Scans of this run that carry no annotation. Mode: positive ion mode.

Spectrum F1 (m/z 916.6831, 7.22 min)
104.075   45; 105.080   7; 154.985   11; 184.051   30; 191.089   5
479.317   5; 510.388   46; 511.400   13; 530.522   9; 550.561   5
572.346   9; 898.691   9; 899.666   8; 916.685   100

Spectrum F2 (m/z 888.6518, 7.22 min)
104.076   45; 154.984   13; 158.945   7; 184.052   33; 350.029   10
482.354   40; 510.392   19; 511.393   8; 518.505   7; 521.508   11
587.549   7; 870.624   14; 871.620   7; 888.649   100

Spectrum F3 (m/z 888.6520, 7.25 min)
104.076   79; 163.084   6; 184.052   32; 341.202   7; 387.158   5
482.354   46; 483.366   6; 510.388   37; 511.390   11; 518.487   5
520.506   15; 544.313   5; 870.641   16; 888.653   100

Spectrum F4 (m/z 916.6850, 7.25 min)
104.076   35; 105.078   7; 179.084   5; 184.052   30; 510.391   60
511.390   11; 522.768   5; 530.539   6; 548.536   9; 549.534   7
572.350   10; 898.671   6; 899.671   13; 916.681   100

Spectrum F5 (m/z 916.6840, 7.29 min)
104.077   50; 184.052   17; 216.904   6; 219.084   6; 510.391   59
511.392   13; 512.402   8; 548.536   8; 572.345   11; 784.320   5
898.673   10; 913.481   7; 913.643   7; 916.681   100

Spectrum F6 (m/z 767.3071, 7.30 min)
226.932   1; 341.196   1; 353.157   1; 389.182   1; 428.836   1
619.286   4; 620.291   2; 767.307   100

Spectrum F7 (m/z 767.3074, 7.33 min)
371.175   1; 389.185   1; 519.193   1; 619.288   6; 620.293   3
621.295   1; 767.308   100

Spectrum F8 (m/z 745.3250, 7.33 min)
83.051   23; 101.065   21; 102.066   2; 148.998   100; 150.001   8
167.010   7; 201.165   2; 231.083   14; 232.088   2; 249.094   7
250.100   2; 331.178   8; 343.216   2; 349.189   4

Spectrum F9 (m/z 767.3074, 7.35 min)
371.175   1; 389.179   1; 519.195   1; 619.289   7; 620.294   3
621.301   1; 767.307   100

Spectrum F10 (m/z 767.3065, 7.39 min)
151.086   4; 153.066   3; 184.051   3; 200.936   3; 341.197   4
357.199   4; 405.171   3; 437.190   5; 447.846   3; 453.297   8
619.282   4; 739.370   4; 765.452   3; 767.307   100

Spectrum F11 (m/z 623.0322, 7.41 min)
289.930   7; 331.943   10; 351.950   8; 393.964   21; 413.971   13
415.966   10; 455.983   17; 457.980   5; 475.990   19; 477.985   33
540.004   88; 541.005   10; 558.016   29; 623.033   100

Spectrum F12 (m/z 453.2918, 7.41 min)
128.925   3; 145.077   4; 149.031   4; 165.027   3; 167.044   100
168.048   8; 327.218   24; 328.229   4; 451.204   4; 453.292   66

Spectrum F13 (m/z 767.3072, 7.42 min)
107.056   5; 167.042   8; 223.152   6; 343.214   8; 371.251   5
402.199   7; 421.744   5; 437.183   6; 453.288   44; 454.295   19
619.289   5; 679.419   6; 765.442   6; 767.307   100

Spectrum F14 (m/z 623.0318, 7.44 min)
289.930   6; 331.943   11; 351.950   7; 393.962   19; 413.970   14
415.966   12; 455.982   19; 457.977   6; 475.988   19; 477.985   34
540.004   88; 541.005   10; 558.016   28; 623.032   100

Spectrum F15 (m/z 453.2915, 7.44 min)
145.077   5; 149.034   9; 165.031   6; 167.044   100; 168.047   5
242.934   5; 252.884   5; 309.208   9; 310.214   5; 327.218   18
453.292   97

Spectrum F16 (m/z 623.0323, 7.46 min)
289.929   5; 331.943   10; 351.951   6; 393.963   17; 413.970   11
415.965   12; 455.982   17; 457.976   5; 475.990   19; 477.986   31
540.004   72; 541.009   9; 558.015   27; 623.031   100

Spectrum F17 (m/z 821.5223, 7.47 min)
181.026   4; 325.201   3; 343.214   100; 344.217   23; 345.219   2
361.224   1; 501.279   22; 502.281   6; 503.284   1; 821.524   2

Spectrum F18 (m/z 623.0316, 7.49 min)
289.929   7; 331.942   11; 351.950   9; 393.962   20; 413.969   15
415.965   13; 455.983   20; 457.980   7; 475.989   21; 477.985   34
540.004   84; 541.005   9; 558.015   28; 623.032   100

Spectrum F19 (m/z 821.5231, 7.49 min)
181.028   8; 210.897   3; 219.079   3; 226.932   3; 341.194   3
343.214   100; 344.218   21; 346.889   2; 357.195   3; 361.228   5
375.211   3; 440.871   3; 501.277   18; 821.514   3

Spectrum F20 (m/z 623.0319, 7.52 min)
269.922   5; 289.932   5; 331.943   10; 351.949   8; 393.962   19
413.971   11; 415.966   11; 455.983   17; 475.989   18; 477.984   31
540.003   85; 541.004   9; 558.015   29; 623.032   100

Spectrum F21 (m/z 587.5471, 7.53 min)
93.037   3; 161.114   3; 262.906   3; 359.138   3; 375.068   3
441.138   4; 558.024   11; 585.327   4; 586.041   5; 587.547   100

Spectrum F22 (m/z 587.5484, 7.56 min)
128.926   3; 175.130   3; 203.121   3; 225.149   3; 269.121   3
303.000   3; 558.011   7; 585.343   3; 587.548   100

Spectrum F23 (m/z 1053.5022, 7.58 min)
231.082   6; 231.118   6; 297.173   4; 341.192   3; 359.205   5
447.783   3; 551.280   3; 1053.502   100

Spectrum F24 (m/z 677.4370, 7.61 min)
109.073   10; 189.068   8; 329.198   9; 341.198   12; 343.211   14
357.189   19; 359.207   19; 373.191   11; 375.204   15; 491.301   8
674.411   19; 675.421   69; 675.522   10; 677.439   100

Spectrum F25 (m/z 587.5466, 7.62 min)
135.090   5; 147.091   5; 184.864   8; 197.112   5; 305.764   4
558.019   11; 585.350   6; 585.405   5; 587.551   100

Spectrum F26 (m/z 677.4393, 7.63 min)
200.933   9; 203.125   7; 217.102   7; 245.134   7; 342.200   7
343.173   7; 355.177   15; 357.195   34; 359.204   11; 375.213   8
491.304   7; 674.403   8; 675.429   73; 677.439   100

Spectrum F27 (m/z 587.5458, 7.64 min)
184.048   3; 229.087   3; 271.117   3; 363.243   4; 413.969   4
558.005   10; 587.549   100

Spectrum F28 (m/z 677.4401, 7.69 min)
259.155   9; 325.204   8; 327.183   9; 341.206   17; 343.221   14
345.197   8; 357.192   38; 358.199   9; 359.176   12; 359.209   19
373.192   22; 674.414   28; 675.426   82; 677.439   100

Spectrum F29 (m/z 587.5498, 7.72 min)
109.071   3; 137.073   4; 145.077   4; 216.044   3; 558.022   4
586.035   4; 587.547   100

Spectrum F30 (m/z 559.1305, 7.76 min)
200.931   1; 225.026   1; 238.917   1; 285.001   1; 299.056   1
557.225   1; 557.274   1; 559.130   100

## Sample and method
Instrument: maXis
Sample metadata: extract: dichloromethane-methanol (1:1); run type: standard; method: C18 reverse phase, ESI positive, maXis
Study: Sarcophyton coral samples from Palau
Tags: coral
